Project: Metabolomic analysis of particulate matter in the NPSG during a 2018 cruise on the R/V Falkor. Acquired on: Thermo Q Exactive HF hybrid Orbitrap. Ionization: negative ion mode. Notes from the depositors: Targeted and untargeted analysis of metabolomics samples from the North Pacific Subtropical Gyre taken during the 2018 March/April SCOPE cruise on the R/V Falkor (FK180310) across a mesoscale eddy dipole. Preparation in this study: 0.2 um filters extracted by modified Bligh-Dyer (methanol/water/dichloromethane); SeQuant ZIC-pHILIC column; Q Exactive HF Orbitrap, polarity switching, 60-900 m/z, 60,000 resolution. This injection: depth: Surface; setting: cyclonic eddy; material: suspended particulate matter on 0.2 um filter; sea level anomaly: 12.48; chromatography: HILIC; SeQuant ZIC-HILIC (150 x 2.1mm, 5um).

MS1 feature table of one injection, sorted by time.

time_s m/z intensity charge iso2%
990 175.062 4.8e5 - -
990 123.055 4.8e5 - -
990 90.009 4.8e5 - -
990 162.066 4.4e5 - -
990 124.051 4.1e5 - -
990 189.078 4.0e5 - -
990 186.078 3.8e5 - -
990 93.008 3.7e5 - -
990 121.040 3.4e5 - -
990 133.040 2.7e5 - -
990 187.062 2.6e5 - -
990 173.082 2.4e5 - -
990 198.078 2.4e5 - -
990 184.062 2.1e5 - -
990 190.073 2.1e5 - -
990 185.082 1.9e5 - -
990 191.975 1.8e5 - -
990 108.056 1.7e5 - -
990 140.046 1.6e5 - -
990 210.078 1.6e5 - -
990 203.093 1.5e5 - -
990 94.913 1.5e5 - -
990 228.089 1.5e5 - -
990 191.057 1.4e5 - -
990 200.094 1.2e5 - -
991 123.019 1.7e5 - -
991 183.067 1.4e5 - -
991 61.037 1.2e5 - -
991 219.088 1.2e5 - -
991 160.062 1.1e5 - -
991 116.019 9.4e4 - -
991 146.072 2.6e5 - -
991 146.035 2.4e5 - -
991 216.089 1.8e5 - -
991 146.054 9.8e4 - -
992 219.175 2.7e5 - -
992 83.049 1.2e5 - -
994 60.870 4.3e5 - -
994 160.978 9.7e4 - -
996 243.124 1.4e5 - -
996 117.003 1.0e5 - -
997 120.056 6.1e5 - -
997 122.035 5.3e5 - -
997 83.993 9.3e4 - -
998 96.056 1.5e5 - -
998 150.030 1.5e5 - -
998 120.019 1.3e5 - -
998 225.089 1.3e5 - -
998 146.054 1.2e5 - -
998 188.057 1.1e5 - -
998 284.268 1.0e5 - -
1000 89.013 2.0e5 - -
1000 61.010 1.5e5 - -
1000 191.056 1.2e5 - -
1000 72.008 1.0e5 - -
1001 201.077 1.6e5 - -
1001 138.030 1.2e5 - -
1001 213.089 1.1e5 - -
1001 219.088 1.0e5 - -
1001 256.947 1.0e5 - -
1001 61.009 1.9e5 - -
1001 94.956 8.7e4 - -
1002 60.870 6.0e5 - -
1002 66.009 3.4e5 - -
1002 227.408 1.6e5 - -
1003 92.024 6.7e5 - -
1003 134.035 5.7e5 - -
1003 122.035 5.0e5 - -
1003 133.051 4.3e5 - -
1003 127.050 1.1e5 - -
1003 183.067 1.1e5 - -
1003 134.071 9.8e4 - -
1003 84.019 9.1e4 - -
1003 112.039 8.3e4 - -
1004 171.102 1.2e5 - -
1004 108.039 1.2e5 - -
1005 128.034 1.1e5 - -
1005 135.982 1.0e5 - -
1005 117.003 9.2e4 - -
1006 60.979 1.5e5 - -
1006 171.138 1.1e5 - -
1007 256.236 1.3e5 - -
1008 152.917 1.3e5 - -
1010 60.967 4.1e5 - -
1010 192.972 1.9e5 - -
1010 116.933 1.5e5 - -
1010 94.963 1.4e5 - -
1012 119.060 1.0e5 - -
1012 123.019 9.7e4 - -
1012 178.062 8.8e4 - -
1012 61.017 3.5e5 - -
1012 60.870 3.5e5 - -
1012 119.024 2.2e5 - -
1012 227.412 2.0e5 - -
1012 202.073 1.7e5 - -
1012 129.018 1.6e5 - -
1012 216.089 1.4e5 - -
1012 107.037 1.1e5 - -
1013 114.935 2.5e5 - -
1013 61.027 2.4e5 - -
1013 348.870 1.2e5 - -
1015 60.967 4.4e5 - -
1015 149.994 9.7e4 - -
1016 61.002 4.6e5 - -
1016 69.008 1.4e5 - -
1016 213.089 1.2e5 - -
1017 156.056 1.2e5 - -
1017 289.130 1.0e5 - -
1018 61.027 2.7e5 - -
1020 159.067 4.1e5 - -
1020 120.019 1.6e5 - -
1020 84.019 1.3e5 - -
1020 150.030 1.3e5 - -
1020 138.019 1.2e5 - -
1021 92.024 6.3e5 - -
1021 163.062 5.6e5 - -
1021 136.051 5.4e5 - -
1021 122.035 5.0e5 - -
1021 134.035 4.6e5 - -
1021 66.009 3.8e5 - -
1021 124.051 3.6e5 - -
1021 107.024 3.5e5 - -
1021 125.035 2.5e5 - -
1021 97.040 2.2e5 - -
1021 96.008 2.1e5 - -
1021 164.046 1.5e5 - -
1021 166.061 1.4e5 - -
1021 64.000 1.2e5 - -
1021 134.071 1.1e5 - -
1021 96.911 1.0e5 - -
1022 213.149 1.2e5 - -
1023 206.952 2.8e5 - -
1023 231.088 9.2e4 - -
1023 94.913 9.1e4 - -
1023 60.870 4.7e5 - -
1023 187.097 9.2e4 - -
1024 61.036 2.1e5 - -
1024 60.979 1.4e5 - -
1025 190.974 3.9e5 - -
1026 134.960 1.3e5 - -
1027 90.009 3.3e5 - -
1028 60.974 1.5e5 - -
1029 164.939 9.1e4 - -
1030 61.027 2.3e5 - -
1031 60.870 6.3e5 - -
1031 143.107 2.3e5 - -
1031 61.005 1.9e5 - -
1031 171.102 1.1e5 - -
1031 103.039 1.0e5 - -
1032 61.009 1.7e5 - -
1032 259.119 1.1e5 - -
1032 243.124 8.9e4 - -
1033 180.958 1.2e5 - -
1033 171.138 1.1e5 - -
1033 227.411 1.8e5 - -
1033 225.004 8.6e4 - -
1036 107.024 4.6e5 - -
1036 157.051 4.6e5 - -
1036 82.040 3.8e5 - -
1036 161.046 1.7e5 - -
1036 164.046 1.6e5 - -
1036 216.089 1.4e5 - -
1036 123.019 1.3e5 - -
1036 104.024 1.2e5 - -
1036 139.050 1.2e5 - -
1036 152.046 1.2e5 - -
1036 164.082 1.1e5 - -
1036 289.130 1.1e5 - -
1036 110.024 9.8e4 - -
1036 94.029 9.4e4 - -
1037 122.035 6.6e5 - -
1037 184.062 1.5e5 - -
1037 120.019 1.3e5 - -
1038 60.870 4.7e5 - -
1040 130.040 6.1e5 - -
1040 159.067 4.2e5 - -
1040 93.008 3.4e5 - -
1040 119.024 2.8e5 - -
1040 172.062 2.6e5 - -
1040 160.051 2.4e5 - -
1040 116.024 2.2e5 - -
1040 198.078 2.2e5 - -
1040 96.056 1.5e5 - -
1040 174.067 1.4e5 - -
1040 188.057 1.1e5 - -
1041 131.035 6.8e5 - -
1041 134.035 5.7e5 - -
1041 133.984 5.1e5 - -
1041 90.009 3.4e5 - -
1041 112.039 1.1e5 - -
1044 256.947 1.3e5 - -
1044 60.974 1.2e5 - -
1045 98.024 3.2e5 - -
1045 140.046 1.8e5 - -
1045 84.008 1.7e5 - -
1045 219.088 1.5e5 - -
1045 191.093 1.3e5 - -
1045 178.062 1.3e5 - -
1045 160.062 1.0e5 - -
1046 60.870 5.4e5 - -
